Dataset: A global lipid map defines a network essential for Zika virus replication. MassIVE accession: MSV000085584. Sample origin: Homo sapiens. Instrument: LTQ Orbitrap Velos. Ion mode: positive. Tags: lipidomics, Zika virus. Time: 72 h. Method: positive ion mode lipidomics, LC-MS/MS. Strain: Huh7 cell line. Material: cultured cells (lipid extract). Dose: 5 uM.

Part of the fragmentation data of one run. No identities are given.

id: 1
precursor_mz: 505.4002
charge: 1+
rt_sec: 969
mz: [219.246,241.162,341.277,370.790,385.309,388.132,402.438,417.319,434.415,443.392,447.261,449.256,469.475,486.768,487.546,488.456,496.245,497.339]
relInt: [22.5,32.7,16.5,41.2,33.2,17.0,21.1,18.5,30.6,15.2,31.4,15.3,36.6,22.6,100.0,77.0,42.2,51.1]

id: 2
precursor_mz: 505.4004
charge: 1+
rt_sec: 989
mz: [265.263,277.102,332.371,354.375,361.230,371.278,379.285,394.197,407.347,416.245,437.408,447.454,458.297,473.451,475.117,487.328,488.574,497.247]
relInt: [5.8,7.2,16.3,10.2,6.8,5.9,5.4,5.9,32.4,7.3,7.9,7.9,7.4,12.4,5.3,100.0,59.6,45.8]

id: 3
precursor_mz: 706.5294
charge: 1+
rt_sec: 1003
mz: [125.000,184.074,185.077,186.078]
relInt: [2.8,100.0,26.9,12.1]

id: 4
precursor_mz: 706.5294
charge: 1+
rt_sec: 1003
mz: [184.029,185.033,186.037]
relInt: [100.0,31.7,12.7]

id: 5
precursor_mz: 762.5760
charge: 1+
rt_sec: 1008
mz: [104.108,146.982,158.121,184.074,219.966,251.904,255.860,270.233,279.029,380.798,381.058,388.216,450.300,476.314,577.517,621.486]
relInt: [4.7,6.5,4.1,100.0,4.5,4.2,4.3,3.8,4.6,4.8,4.2,5.1,19.3,31.4,19.8,11.4]

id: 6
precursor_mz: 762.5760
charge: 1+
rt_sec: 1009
mz: [183.944,450.468,476.433,484.482,549.535,550.467,575.627,576.635,577.586,621.566,703.617,704.589,705.437,719.065,719.762,726.682,744.486,745.586]
relInt: [5.5,5.2,12.6,2.3,2.3,3.6,8.7,12.9,100.0,42.0,4.2,62.5,2.9,3.0,3.0,7.2,3.0,2.9]

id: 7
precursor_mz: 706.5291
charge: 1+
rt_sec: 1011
mz: [125.000,184.074,185.077,186.078]
relInt: [2.9,100.0,26.5,12.2]

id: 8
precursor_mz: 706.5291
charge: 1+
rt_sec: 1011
mz: [184.057,185.056,186.009]
relInt: [100.0,31.3,12.0]

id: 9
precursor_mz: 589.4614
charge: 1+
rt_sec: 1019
mz: [148.946,209.124,265.319,303.146,353.405,515.623,531.561,533.447,547.557,553.542,571.495]
relInt: [2.3,2.3,3.2,2.3,7.8,4.3,100.0,4.3,3.7,5.8,3.9]

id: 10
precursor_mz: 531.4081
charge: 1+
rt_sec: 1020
mz: [111.060,122.916,125.062,167.117,185.143,273.151,291.168,345.193,345.808,513.390]
relInt: [7.0,2.5,2.1,3.7,3.9,41.8,29.2,100.0,4.3,43.4]

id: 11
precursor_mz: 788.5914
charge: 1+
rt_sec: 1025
mz: [227.168,307.316,476.336,575.666,601.682,602.726,603.615,604.446,605.376,647.640,728.583,729.554,730.621,744.984]
relInt: [2.1,2.3,6.4,2.3,11.2,17.9,100.0,2.3,2.6,5.2,5.7,6.9,85.0,3.6]

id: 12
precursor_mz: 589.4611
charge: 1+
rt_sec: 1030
mz: [139.111,247.121,263.166,310.362,327.274,328.000,339.392,345.344,353.432,366.998,491.451,531.582,532.375,533.371,543.450,545.452,547.348,571.607]
relInt: [3.4,2.6,5.2,2.6,30.1,3.0,9.4,2.9,12.2,3.6,3.5,100.0,4.5,2.7,2.9,2.9,3.7,15.3]

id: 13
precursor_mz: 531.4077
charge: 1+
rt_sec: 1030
mz: [111.050,167.103,273.190,291.172,345.271,363.325,512.757,513.480]
relInt: [6.7,3.5,44.8,30.0,100.0,2.0,4.5,38.3]

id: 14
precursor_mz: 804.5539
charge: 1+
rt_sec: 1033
mz: [184.095,476.396,550.329,605.719,619.630,620.610,621.583,717.632,743.580,744.596,745.580,768.667]
relInt: [100.0,9.0,12.9,5.2,5.1,19.5,8.1,5.6,9.7,98.1,47.3,6.4]

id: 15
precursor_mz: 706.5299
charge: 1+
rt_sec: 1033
mz: [125.000,184.074,185.077,186.078]
relInt: [2.8,100.0,26.8,12.0]

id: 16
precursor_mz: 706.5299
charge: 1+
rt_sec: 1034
mz: [184.041,185.009,186.042,565.593]
relInt: [100.0,34.0,13.6,3.0]

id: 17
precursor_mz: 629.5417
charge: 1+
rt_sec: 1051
mz: [203.180,204.169,269.282,270.261,271.230,340.763,341.406,342.375,343.353,344.262,396.455]
relInt: [3.5,3.1,5.4,5.9,2.5,2.6,64.4,100.0,40.3,3.1,2.2]

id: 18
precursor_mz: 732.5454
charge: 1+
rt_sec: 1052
mz: [184.012,185.000,185.972]
relInt: [100.0,27.8,11.9]

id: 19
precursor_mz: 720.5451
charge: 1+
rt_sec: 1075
mz: [125.000,184.074,185.077,186.078]
relInt: [2.9,100.0,26.1,11.4]

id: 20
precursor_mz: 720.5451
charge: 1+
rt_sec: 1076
mz: [184.086,185.050,186.078]
relInt: [100.0,30.8,12.4]

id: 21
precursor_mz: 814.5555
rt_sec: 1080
mz: [627.680,628.695,629.606,630.326,673.611]
relInt: [13.2,25.4,100.0,4.5,6.2]

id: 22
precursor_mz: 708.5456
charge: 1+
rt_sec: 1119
mz: [125.000,184.074,185.077,186.078]
relInt: [3.3,100.0,27.4,12.7]

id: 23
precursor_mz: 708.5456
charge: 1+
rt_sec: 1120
mz: [184.033,185.031,186.070]
relInt: [100.0,28.8,11.1]

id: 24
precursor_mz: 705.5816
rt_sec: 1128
mz: [184.074,185.077,186.078]
relInt: [100.0,28.1,12.3]

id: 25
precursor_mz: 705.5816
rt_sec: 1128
mz: [184.043,185.048,186.058,687.724]
relInt: [100.0,33.0,15.1,18.7]

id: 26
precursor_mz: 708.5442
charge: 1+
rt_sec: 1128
mz: [125.000,184.074,185.077,186.078]
relInt: [2.9,100.0,26.5,11.7]

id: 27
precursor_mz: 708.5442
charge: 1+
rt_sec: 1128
mz: [184.053,185.029,186.027]
relInt: [100.0,32.7,15.2]

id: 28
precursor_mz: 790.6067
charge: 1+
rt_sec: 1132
mz: [184.043,603.739,604.821,605.631,610.746,649.607,650.519,732.621]
relInt: [2.8,4.2,4.4,36.5,2.1,71.6,2.2,100.0]

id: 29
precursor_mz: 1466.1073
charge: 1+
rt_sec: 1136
mz: [732.043,732.694,733.657,734.653,746.637,747.661,748.653,915.651,916.787,917.691,1407.207]
relInt: [3.7,59.9,100.0,49.9,10.0,15.1,8.1,3.2,5.4,3.1,4.1]

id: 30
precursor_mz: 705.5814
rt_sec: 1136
mz: [184.074,185.077,186.078]
relInt: [100.0,27.7,11.4]

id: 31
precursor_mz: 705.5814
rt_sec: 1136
mz: [184.054,185.026,186.149,687.680]
relInt: [100.0,32.2,14.4,17.9]

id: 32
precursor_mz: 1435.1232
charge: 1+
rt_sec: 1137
mz: [685.621,703.643,704.375,717.662,732.617,733.270,746.697,915.693,916.367]
relInt: [2.2,54.7,2.9,2.9,72.1,4.4,9.3,100.0,3.3]

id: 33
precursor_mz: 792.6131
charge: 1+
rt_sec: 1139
mz: [184.004,476.393,607.700,609.600,650.676,651.628,732.961,733.595,734.638,754.638,755.778]
relInt: [13.1,2.0,6.0,5.5,2.8,19.2,5.6,46.4,100.0,5.0,4.9]

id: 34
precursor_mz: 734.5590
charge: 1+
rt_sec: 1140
mz: [184.106,185.068,186.063]
relInt: [100.0,26.8,10.7]

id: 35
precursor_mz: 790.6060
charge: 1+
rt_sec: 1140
mz: [605.637,649.724,732.631,733.308]
relInt: [11.0,16.2,100.0,3.7]

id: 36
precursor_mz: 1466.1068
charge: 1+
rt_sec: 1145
mz: [732.712,733.706,734.681,746.651,747.676,748.727,916.754,917.733,1407.277]
relInt: [64.1,100.0,61.0,8.1,18.0,13.8,5.7,3.8,5.0]

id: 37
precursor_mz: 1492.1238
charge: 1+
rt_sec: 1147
mz: [732.635,733.654,734.656,746.676,747.661,748.745,758.685,759.655,760.655,772.651,773.669,774.707,916.736,917.781,941.838,942.792,943.786,1433.215]
relInt: [59.3,100.0,43.8,7.2,15.2,5.8,59.5,99.8,54.7,9.7,16.1,8.4,7.3,3.1,4.3,3.8,5.9,11.6]

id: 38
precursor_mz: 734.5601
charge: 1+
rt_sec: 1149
mz: [184.046,185.034,186.055,350.249]
relInt: [100.0,26.3,11.9,5.2]

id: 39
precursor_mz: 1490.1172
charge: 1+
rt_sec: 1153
mz: [731.717,732.689,733.657,734.701,746.653,747.740,758.636,759.657,760.279,772.716,773.820,915.757,916.707,941.818,942.809,1432.194]
relInt: [2.5,84.5,73.8,2.5,13.9,12.4,100.0,88.6,4.8,12.9,12.1,4.8,4.0,4.6,4.8,10.3]

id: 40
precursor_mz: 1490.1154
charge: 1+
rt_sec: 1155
mz: [732.627,746.635,758.598,759.361,772.673,915.808,941.664,1431.212]
relInt: [95.1,12.5,100.0,3.5,14.0,4.9,5.0,6.4]

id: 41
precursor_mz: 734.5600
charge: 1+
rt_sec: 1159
mz: [184.001,185.011,186.023]
relInt: [100.0,29.2,10.0]

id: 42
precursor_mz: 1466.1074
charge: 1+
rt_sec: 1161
mz: [732.644,733.674,734.662,746.676,747.668,748.688,916.747,917.810,1407.181]
relInt: [59.6,100.0,56.5,8.6,14.3,9.9,6.6,4.6,6.2]

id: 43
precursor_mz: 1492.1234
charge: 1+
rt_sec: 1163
mz: [732.615,733.648,734.669,746.753,747.727,748.629,758.664,759.655,760.668,772.742,773.728,774.716,916.740,917.708,941.752,942.723,943.760,1433.322]
relInt: [59.0,100.0,48.3,9.4,12.3,6.7,58.3,98.1,48.7,9.6,14.2,9.9,6.1,4.0,4.0,5.6,5.1,10.5]

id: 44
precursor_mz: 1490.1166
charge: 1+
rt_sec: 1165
mz: [732.634,733.365,746.646,758.637,772.721,915.837,941.745,1431.189]
relInt: [90.1,3.7,13.2,100.0,14.6,3.9,4.8,6.4]

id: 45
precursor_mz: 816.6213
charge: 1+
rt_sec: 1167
mz: [630.712,631.667,675.693,758.680,759.359]
relInt: [2.6,16.7,11.3,100.0,3.5]

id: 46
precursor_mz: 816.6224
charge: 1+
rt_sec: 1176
mz: [629.603,630.668,631.642,675.606,758.645,759.391]
relInt: [2.1,2.8,18.0,18.1,100.0,2.9]

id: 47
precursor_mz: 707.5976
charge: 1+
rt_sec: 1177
mz: [125.000,184.074,185.077,186.078]
relInt: [4.4,100.0,27.2,11.8]

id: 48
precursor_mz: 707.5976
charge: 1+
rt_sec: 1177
mz: [184.019,185.008,186.011,689.671]
relInt: [100.0,33.0,14.0,7.2]

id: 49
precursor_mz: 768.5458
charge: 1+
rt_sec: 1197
mz: [95.085,119.086,146.982,184.074,203.180,265.253,339.291,340.294,341.296,453.239,563.505,585.487,626.526,627.527,709.480,768.552]
relInt: [3.4,2.2,100.0,14.1,2.1,2.4,5.3,9.3,5.5,2.1,47.9,78.9,2.8,19.9,21.9,7.7]

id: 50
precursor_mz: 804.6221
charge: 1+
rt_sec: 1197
mz: [605.735,619.705,663.684,745.602,746.702,761.525]
relInt: [5.1,6.1,16.4,4.5,100.0,17.3]

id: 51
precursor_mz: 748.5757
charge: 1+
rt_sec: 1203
mz: [184.017,185.005,186.036,364.318,624.687]
relInt: [100.0,33.0,10.6,3.0,2.0]

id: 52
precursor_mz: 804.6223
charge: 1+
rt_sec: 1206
mz: [605.625,619.670,663.628,664.617,717.677,745.600,746.685,747.403,761.476,762.423]
relInt: [14.3,31.8,72.0,3.6,2.4,11.0,100.0,3.0,32.0,2.1]

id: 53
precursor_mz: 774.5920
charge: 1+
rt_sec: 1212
mz: [184.047,185.033,186.024,385.362,390.279]
relInt: [100.0,21.4,6.1,3.4,10.5]

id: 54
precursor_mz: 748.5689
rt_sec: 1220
mz: [184.074,185.077,186.078,364.262,385.275,748.575]
relInt: [100.0,25.7,9.8,2.7,13.4,2.2]

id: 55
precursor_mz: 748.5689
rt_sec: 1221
mz: [184.036,185.003,186.059,266.259,364.278,364.965,385.308,607.536,730.623]
relInt: [54.5,14.1,4.3,2.6,100.0,5.1,32.9,3.1,15.5]

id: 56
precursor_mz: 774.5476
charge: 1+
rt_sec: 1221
mz: [184.042,184.999,385.339,390.323,633.588,756.648]
relInt: [26.1,6.6,32.9,100.0,3.1,12.7]

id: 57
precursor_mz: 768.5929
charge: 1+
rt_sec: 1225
mz: [184.101,585.624,625.731,626.681,627.616,628.260,709.562]
relInt: [68.0,4.1,6.2,16.6,100.0,5.2,17.5]

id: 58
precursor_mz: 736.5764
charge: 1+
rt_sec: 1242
mz: [125.000,184.074,185.077,186.078]
relInt: [3.0,100.0,25.5,10.1]

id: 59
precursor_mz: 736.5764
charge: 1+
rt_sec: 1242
mz: [184.034,185.022,186.018]
relInt: [100.0,24.6,10.2]

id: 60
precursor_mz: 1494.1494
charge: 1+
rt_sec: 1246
mz: [734.627,748.649,760.642,774.697,917.716,943.655,1435.180]
relInt: [92.3,13.8,100.0,13.2,6.2,5.8,5.4]
